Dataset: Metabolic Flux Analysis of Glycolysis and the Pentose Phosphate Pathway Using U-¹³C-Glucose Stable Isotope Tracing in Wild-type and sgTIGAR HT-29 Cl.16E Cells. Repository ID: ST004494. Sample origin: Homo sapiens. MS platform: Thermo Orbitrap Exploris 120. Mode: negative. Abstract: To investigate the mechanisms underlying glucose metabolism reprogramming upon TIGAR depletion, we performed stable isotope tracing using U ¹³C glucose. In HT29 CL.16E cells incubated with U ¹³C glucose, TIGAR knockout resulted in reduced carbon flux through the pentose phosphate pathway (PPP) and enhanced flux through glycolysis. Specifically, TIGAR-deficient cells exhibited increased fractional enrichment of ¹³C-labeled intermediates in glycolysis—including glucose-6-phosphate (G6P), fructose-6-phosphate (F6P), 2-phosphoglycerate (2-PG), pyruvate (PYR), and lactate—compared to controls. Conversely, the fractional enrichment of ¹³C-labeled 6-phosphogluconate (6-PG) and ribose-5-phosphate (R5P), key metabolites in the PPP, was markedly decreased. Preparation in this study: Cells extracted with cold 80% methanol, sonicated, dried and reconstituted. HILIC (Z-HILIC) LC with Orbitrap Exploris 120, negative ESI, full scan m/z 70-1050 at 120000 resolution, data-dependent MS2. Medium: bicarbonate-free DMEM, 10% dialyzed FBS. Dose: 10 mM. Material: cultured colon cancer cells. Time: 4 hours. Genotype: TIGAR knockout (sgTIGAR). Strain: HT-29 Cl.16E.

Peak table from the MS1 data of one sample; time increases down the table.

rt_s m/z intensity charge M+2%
344 848.7539 2.3e5 - -
344 676.7452 2.2e5 - -
344 294.9276 2.1e5 - -
344 774.7221 2.0e5 - -
344 618.7854 2.0e5 - -
344 581.8293 1.9e5 - -
344 518.8448 1.8e5 - -
344 390.9003 1.8e6 - -
344 201.0710 7.3e5 - -
344 416.8502 6.1e5 - -
344 728.7958 3.9e5 - -
344 826.7713 3.6e5 - -
344 130.0874 3.4e5 - -
344 352.8611 2.4e5 - -
344 418.8827 1.9e5 - -
344 179.8844 4.5e5 - -
344 306.0766 2.5e5 - -
344 194.0298 2.5e5 - -
345 296.8948 7.7e5 - -
345 450.8381 3.4e5 - -
345 680.7874 2.9e5 - -
345 229.0829 2.0e5 - -
345 228.0626 2.0e5 - -
345 532.8410 1.2e6 - -
345 234.0287 6.6e5 - -
345 193.0264 1.3e6 - -
345 198.8932 6.3e5 - -
345 540.0540 3.8e5 - -
345 924.7491 1.8e5 - -
346 152.9863 8.0e5 - -
346 265.1479 4.0e5 - -
346 302.0517 2.3e5 - -
346 216.9846 2.0e5 - -
346 624.1768 1.8e6 1 5
346 622.1701 1.1e6 1 -
346 290.0882 1.1e6 1 -
346 629.1936 5.0e5 1 28
346 434.8518 3.6e5 - -
346 627.1870 2.2e5 1 -
346 620.1630 2.1e5 - -
346 668.7744 1.8e5 - -
346 399.1019 1.7e6 - -
346 293.0982 8.8e5 1 -
346 621.1667 7.2e5 - -
346 301.1251 6.1e5 - -
346 322.0444 5.4e5 - -
346 296.9825 3.5e5 - -
346 115.0037 9.4e5 - -
346 397.0951 8.8e5 1 -
346 299.1183 3.3e5 1 -
346 298.9892 2.2e5 - -
347 336.8874 1.5e6 - -
347 554.8229 8.1e5 - -
347 117.0104 7.8e5 - -
347 137.0276 7.0e5 - -
347 652.8007 5.4e5 - -
347 750.7777 3.8e5 - -
347 166.9751 2.7e5 - -
347 570.7972 2.1e5 - -
347 118.0138 8.9e5 - -
347 456.8461 6.9e5 - -
347 318.8768 6.6e5 - -
347 71.0139 6.5e5 - -
347 674.7830 2.9e5 - -
347 772.7593 2.6e5 - -
347 229.0119 2.6e5 - -
347 78.9574 2.5e5 - -
347 119.0171 6.2e5 - -
347 73.0205 4.9e5 - -
348 238.9770 3.6e5 - -
348 576.8050 2.9e5 - -
348 277.0284 6.0e5 - -
348 247.0320 3.2e5 - -
348 331.9478 2.7e5 - -
348 280.0384 2.3e5 - -
348 333.9545 2.3e5 - -
348 201.0255 1.4e6 - -
348 402.9949 1.2e6 1 -
348 691.0269 9.9e5 1 -
348 696.0435 9.3e5 1 25
348 408.0117 9.0e5 1 -
348 275.0216 8.2e5 1 -
348 278.0317 5.3e5 - -
348 713.0083 3.3e5 - -
348 279.0350 3.1e5 - -
348 296.8201 3.0e5 - -
348 410.0183 3.0e5 1 -
348 274.0252 2.2e5 - -
348 810.9868 2.0e5 - -
348 565.0478 1.5e6 1 8
348 168.9812 8.7e5 - -
348 593.0498 6.9e5 1 -
348 598.0665 5.7e5 1 28
348 545.9811 3.8e5 - -
348 547.9233 2.9e5 - -
348 718.0257 2.7e5 - -
348 550.9977 2.4e5 - -
348 569.0620 2.4e5 - -
348 88.0404 2.3e5 - -
348 328.0454 1.8e5 - -
349 427.9641 3.6e5 - -
349 141.0169 1.4e6 - -
349 203.0866 7.1e5 - -
349 241.0118 6.4e5 - -
349 804.0857 4.7e5 - -
349 448.0041 4.0e5 - -
349 508.0125 3.7e5 1 -
349 568.0578 3.1e5 - -
349 659.0398 3.1e5 - -
349 809.1027 2.4e5 - -
349 203.0230 2.2e5 - -
349 664.0567 2.1e5 - -
349 453.0208 2.0e5 - -
349 513.0294 1.9e5 1 -
349 637.0578 5.4e5 1 -
349 74.0239 5.3e5 - -
349 430.0355 4.9e5 - -
349 429.0320 3.4e5 - -
349 642.0749 3.3e5 - -
349 639.0002 2.8e5 - -
349 91.0311 2.6e5 - -
349 848.0932 1.9e5 - -
349 174.9884 1.9e5 - -
349 102.9702 1.8e5 - -
349 89.0244 9.4e5 - -
349 72.0172 6.2e5 - -
349 150.9707 4.2e5 - -
349 74.9998 2.3e5 - -
350 120.9809 1.8e6 - -
350 73.0206 9.6e5 - -
350 72.9931 6.1e5 - -
350 941.1127 4.5e5 1 -
350 90.0278 2.5e5 - -
350 501.0306 1.4e6 1 -
350 519.0412 1.2e6 1 -
350 112.0516 1.1e6 - -
350 443.0462 1.0e6 - -
350 195.0330 7.8e5 - -
350 308.0054 7.3e5 - -
350 168.9894 4.5e5 - -
350 403.0536 4.3e5 - -
350 271.9843 3.7e5 - -
350 614.0891 3.2e5 - -
350 80.9633 2.9e5 - -
350 387.9716 2.7e5 - -
350 102.9703 2.5e5 - -
350 997.6416 2.3e5 - -
350 1008.6325 2.2e5 - -
350 70.2337 2.2e5 - -
350 170.9770 1.9e5 - -
350 158.9254 1.4e6 - -
350 654.0822 1.3e6 1 -
350 865.1181 1.3e6 1 5
350 311.9768 7.6e5 - -
350 730.0769 7.3e5 1 -
350 200.9472 5.0e5 - -
350 173.0091 4.1e5 - -
350 948.6534 3.4e5 - -
350 377.0336 3.2e5 - -
350 760.0912 2.5e5 - -
350 274.0085 2.3e5 - -
350 712.0662 2.1e5 - -
350 379.5419 1.9e5 2 -
350 903.1151 1.9e5 - -
350 211.0256 1.9e5 - -
351 232.0105 1.4e6 1 -
351 523.0125 4.4e5 - -
351 92.0345 3.7e5 - -
351 196.0364 3.6e5 - -
351 755.0747 3.0e5 1 -
351 476.0784 2.9e5 - -
351 963.0947 4.9e5 - -
351 87.0087 4.8e5 - -
351 259.0224 2.8e5 - -
351 887.1001 2.4e5 - -
351 752.0598 6.5e5 1 -
351 541.0231 5.6e5 - -
351 676.0642 3.4e5 - -
351 985.0766 3.1e5 - -
351 409.9537 2.3e5 - -
351 850.0356 2.1e5 - -
351 300.8662 1.9e5 - -
351 364.9677 3.8e5 - -
351 774.0420 3.3e5 - -
351 872.0184 2.2e5 - -
351 405.9823 2.0e5 - -
351 244.9973 1.9e5 - -
351 363.0194 1.8e5 - -
352 196.8949 1.5e6 - -
352 195.0331 8.2e5 - -
352 194.9465 6.9e5 - -
352 329.9874 5.5e5 - -
352 351.9693 5.3e5 - -
352 563.0050 3.7e5 - -
352 114.0188 2.7e5 - -
352 497.1018 2.2e5 - -
352 682.9645 1.9e5 - -
352 112.0517 1.2e6 1 -
352 113.0155 5.7e5 - -
352 196.0365 3.9e5 - -
352 660.9832 2.6e5 - -
352 296.8948 2.6e5 - -
352 427.9641 2.5e5 - -
352 318.8768 5.1e5 - -
352 547.9232 2.3e5 - -
353 219.0623 2.5e5 1 -
353 112.0517 1.1e6 - -
353 119.0171 6.7e5 - -
353 467.0912 4.4e5 1 9
353 216.9284 2.8e5 - -
353 456.8462 2.5e5 - -
353 469.0978 2.1e5 1 30
354 336.8874 3.0e5 - -
354 342.8953 2.5e5 - -
354 203.0674 1.9e5 - -
354 165.0193 3.7e5 1 -
354 121.0295 2.6e5 - -
354 260.8923 2.5e5 - -
355 141.0170 1.7e6 - -
355 194.9058 7.1e5 - -
355 175.0159 2.1e5 - -
355 238.9104 2.0e5 - -
355 71.0139 1.8e6 - -
355 132.0293 1.9e5 - -
355 385.0014 2.1e5 - -
355 177.0225 1.9e5 - -
356 73.0206 1.1e6 - -
356 72.0172 6.7e5 - -
356 119.0171 5.9e5 - -
356 74.0240 5.2e5 - -
356 92.0345 2.2e5 - -
356 74.0239 5.5e5 - -
356 131.0261 4.3e5 - -
356 89.0429 3.6e5 - -
356 146.9660 3.6e5 - -
356 296.0565 7.1e5 - -
356 114.0188 3.7e5 - -
356 365.5200 2.3e5 2 -
357 88.0396 1.2e6 - -
357 134.8947 3.4e5 - -
357 129.0194 1.3e6 - -
357 175.0159 1.7e6 1 -
357 132.0294 1.4e6 - -
357 85.0295 1.4e6 - -
357 87.0362 1.2e6 - -
357 133.0327 1.0e6 - -
357 112.0122 9.1e5 - -
357 177.0226 8.0e5 - -
357 173.0092 7.1e5 1 -
357 89.0429 6.5e5 - -
357 178.0259 5.5e5 - -
357 146.9660 4.8e5 - -
357 115.0222 3.3e5 - -
357 200.9546 2.1e5 - -
357 179.0292 2.0e5 - -
357 129.0194 1.4e6 - -
357 88.0396 1.4e6 - -
357 89.0428 5.4e5 - -
357 282.9577 4.9e5 1 -
357 134.0472 4.5e5 - -
357 364.9607 2.4e5 - -
358 327.0705 3.0e5 - -
358 141.0170 1.7e6 - -
358 178.9727 2.5e5 - -
359 71.0139 1.6e6 - -
359 73.0206 6.9e5 - -
359 567.0867 2.9e5 - -
359 750.1531 2.3e5 - -
359 583.0606 2.0e5 - -
359 122.9853 5.2e5 - -
359 545.1048 2.7e5 - -
359 191.0579 2.6e5 - -
359 336.0508 1.8e5 - -
359 145.0618 4.1e5 - -
359 728.1710 3.2e5 - -
359 851.2160 2.9e5 - -
359 668.1504 2.2e5 - -
359 91.0311 2.1e5 - -
359 280.0356 6.3e5 1 -
359 387.1173 3.8e5 - -
360 169.0465 1.4e6 - -
360 192.0617 7.0e5 - -
360 72.9931 5.9e5 - -
360 829.2339 5.7e5 1 -
360 1012.2993 2.9e5 - -
360 193.0650 2.8e5 - -
360 814.2642 2.6e5 - -
360 119.0171 1.1e6 - -
360 89.0244 9.1e5 - -
360 646.1678 6.9e5 - -
360 996.3259 5.0e5 1 -
360 73.0406 2.7e5 - -
360 631.1974 2.5e5 1 -
360 146.0459 2.1e5 - -
360 74.0247 1.6e6 - -
360 145.0619 1.4e6 1 -
360 122.9853 8.4e5 - -
360 974.3436 7.4e5 1 10
360 195.0331 6.1e5 - -
360 203.0866 5.1e5 - -
360 171.0411 4.6e5 - -
360 548.1909 3.7e5 1 -
360 690.2167 2.9e5 - -
360 153.0306 2.3e5 - -
360 90.0278 2.0e5 - -
361 202.0788 1.0e6 1 -
361 408.0116 1.0e6 1 28
361 88.0404 5.1e5 - -
361 425.1459 4.7e5 - -
361 731.2568 4.1e5 1 -
361 201.0710 4.0e5 1 22
361 219.5626 2.4e5 - -
361 119.0171 1.2e6 - -
361 73.0206 9.2e5 1 7
361 185.0568 5.4e5 - -
361 128.0354 4.7e5 - -
361 170.0474 3.0e5 - -
361 914.3226 2.6e5 1 -
361 88.9880 1.9e5 - -
361 402.9948 1.2e6 1 -
361 113.0155 4.4e5 - -
361 92.0345 3.0e5 - -
361 207.0807 2.9e5 - -
361 159.0775 2.1e5 - -
361 813.2605 1.0e6 - -
362 630.1939 1.4e6 - -
362 111.0088 1.4e6 - -
362 71.0139 1.8e6 - -
362 134.0369 7.0e5 - -
362 193.0264 1.8e6 - -
362 135.0403 6.6e5 - -
362 87.0087 4.0e5 - -
362 246.0731 3.1e5 1 30
362 91.0505 3.1e5 - -
362 196.0364 3.0e5 - -
362 147.0299 2.0e5 - -
363 175.0360 5.7e5 1 -
363 136.0436 2.7e5 - -
363 177.0427 1.9e5 - -
363 168.9893 4.7e5 - -
363 895.2630 2.1e5 - -
363 712.1973 5.2e5 1 -
363 203.0231 2.9e5 - -
363 196.0365 2.9e5 - -
363 327.0705 2.5e5 - -
364 169.0468 5.1e5 - -
365 529.1309 5.9e5 1 6
365 154.0622 4.9e5 - -
365 72.9931 3.8e5 - -
365 567.0871 2.3e5 1 -
365 259.0224 1.1e6 1 -
365 204.9883 2.6e5 - -
366 89.0244 6.4e5 - -
366 551.1129 2.6e5 1 -
366 194.9058 1.9e5 - -
367 134.0472 4.0e5 - -
367 96.9601 7.0e5 - -
367 71.0139 8.8e5 - -
367 319.0436 2.6e5 1 -
368 264.0393 2.7e5 - -
368 172.0008 2.0e5 - -
368 203.0148 2.7e5 - -
368 358.0843 1.8e5 - -
368 113.0155 8.6e5 - -
368 196.0365 6.1e5 - -
368 134.8947 2.9e5 - -
368 92.0345 2.1e5 - -
368 289.1154 2.0e5 1 -
368 112.0122 1.3e6 - -
368 113.0155 1.2e6 - -
368 236.9880 6.6e5 1 -
368 173.0092 5.6e5 - -
368 114.0189 5.5e5 - -
368 87.0087 4.7e5 - -
368 175.0159 3.9e5 - -
368 115.0222 3.9e5 - -
368 516.1068 3.8e5 1 10
368 238.9948 2.6e5 - -
368 197.0399 2.4e5 - -
368 88.0404 1.9e5 - -
368 439.0963 1.8e5 - -
369 275.0077 2.0e5 - -
369 384.9920 1.9e5 - -
369 363.0100 6.2e5 - -
369 196.8853 9.1e5 - -
369 295.8936 3.3e5 - -
370 377.9935 7.8e5 - -
370 97.9595 5.8e5 - -
370 134.8947 4.8e5 - -
370 176.9169 4.7e5 - -
370 497.9427 3.1e5 - -
370 79.9573 3.0e5 - -
370 261.8348 2.5e5 - -
370 519.9245 2.2e5 - -
370 136.8917 1.9e5 - -
370 179.8826 1.5e6 - -
370 617.8920 5.2e5 - -
370 336.8589 4.2e5 - -
370 456.8081 4.1e5 - -
370 260.8395 3.9e5 1 -
